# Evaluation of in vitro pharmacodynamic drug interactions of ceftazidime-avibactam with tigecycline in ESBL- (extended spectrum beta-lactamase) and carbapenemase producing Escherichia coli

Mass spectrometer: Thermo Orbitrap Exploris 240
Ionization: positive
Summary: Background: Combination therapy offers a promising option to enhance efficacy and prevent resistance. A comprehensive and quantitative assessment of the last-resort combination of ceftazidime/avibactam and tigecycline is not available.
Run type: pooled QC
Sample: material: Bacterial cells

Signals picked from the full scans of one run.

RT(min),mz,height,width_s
4.76,288.1485,2.3e6,12
4.76,580.3333,2.0e6,21
4.76,333.1440,1.6e6,9
4.76,228.4167,1.4e6,12
4.76,595.2752,1.4e6,6
4.76,523.2391,1.3e6,12
4.76,266.1464,9.6e5,15
4.76,612.3051,9.4e5,28
4.76,286.1240,5.8e5,14
4.78,70.0650,5.2e6,15
4.78,314.2071,2.8e6,24
4.78,131.0490,2.8e6,14
4.78,126.1008,2.0e6,17
4.78,634.3072,1.1e6,16
4.78,468.2812,7.7e5,7
4.78,577.3417,6.8e5,21
4.78,121.0776,6.7e5,7
4.78,171.1029,5.9e5,13
4.79,192.1018,3.9e6,17
4.79,167.0833,2.4e6,13
4.81,166.0815,5.1e6,10
4.81,166.0897,3.7e6,19
4.81,285.1206,3.1e6,13
4.81,263.1976,2.1e6,10
4.81,190.0861,1.8e6,13
4.81,492.2894,1.7e6,16
4.81,263.0824,1.4e6,10
4.81,166.0932,1.2e6,8
4.81,263.1217,1.1e6,21
4.81,166.0582,9.7e5,11
4.81,471.2919,9.1e5,27
4.81,304.1673,7.8e5,4
4.81,603.3129,5.7e5,12
4.81,588.2903,5.4e5,7
4.82,576.3383,2.5e6,15
4.82,263.1532,2.1e6,11
4.82,65.7851,2.1e6,17
4.82,166.1153,1.5e6,11
4.82,251.1364,1.4e6,21
4.82,120.0777,1.2e6,7
4.82,481.2651,1.2e6,12
4.82,178.0861,9.8e5,13
4.82,315.2105,8.3e5,7
4.82,217.1334,7.2e5,9
4.82,65.7845,7.1e5,16
4.84,263.1507,2.5e6,12
4.84,263.1950,1.7e6,8
4.84,150.0629,6.5e5,12
4.84,157.0970,5.6e5,11
4.85,247.1075,5.3e6,14
4.85,301.0946,3.7e6,13
4.85,610.3550,2.9e6,17
4.85,305.1736,2.7e6,10
4.85,263.0799,2.0e6,7
4.85,152.0565,5.9e5,6
4.85,547.2522,5.7e5,7
4.85,269.0893,5.4e5,5
4.87,268.1328,1.3e6,12
4.87,72.0806,1.2e6,5
4.87,581.3367,6.3e5,33
4.88,516.3386,2.8e6,13
4.88,509.2387,1.6e6,11
4.88,214.0861,1.4e6,7
4.88,245.1283,9.3e5,11
4.88,69.0697,7.4e5,13
4.88,105.0697,7.3e5,32
4.90,158.0963,1.1e6,7
4.90,310.1733,1.0e6,16
4.90,352.1630,5.7e5,18
4.92,288.1915,5.1e6,16
4.92,611.3579,1.0e6,18
4.93,408.2126,2.6e6,14
4.93,371.2649,1.1e6,8
4.93,648.3106,7.0e5,7
4.93,258.1768,6.1e5,9
4.93,608.3646,5.4e5,12
4.95,326.1473,2.7e6,11
4.95,122.0963,6.9e5,18
4.95,373.2554,5.4e5,8
4.96,291.1336,1.4e6,11
4.96,289.1949,8.3e5,13
4.96,504.2741,8.0e5,12
4.96,132.1418,6.5e5,17
4.96,64.0445,6.0e5,6
4.96,502.3231,5.3e5,11
4.98,257.1739,4.1e6,7
4.98,132.1226,2.2e6,15
4.98,334.1757,1.7e6,26
4.98,626.3977,1.4e6,8
4.98,440.2134,7.6e5,17
4.98,388.1977,6.2e5,7
4.99,380.2177,3.0e6,10
4.99,197.1283,1.4e6,10
4.99,447.2023,7.8e5,9
4.99,392.2289,5.3e5,9
5.01,336.1915,1.9e6,11
5.01,171.1126,1.1e6,9
5.01,374.1473,9.3e5,8
5.01,293.1605,6.9e5,11
5.01,143.1178,6.7e5,18
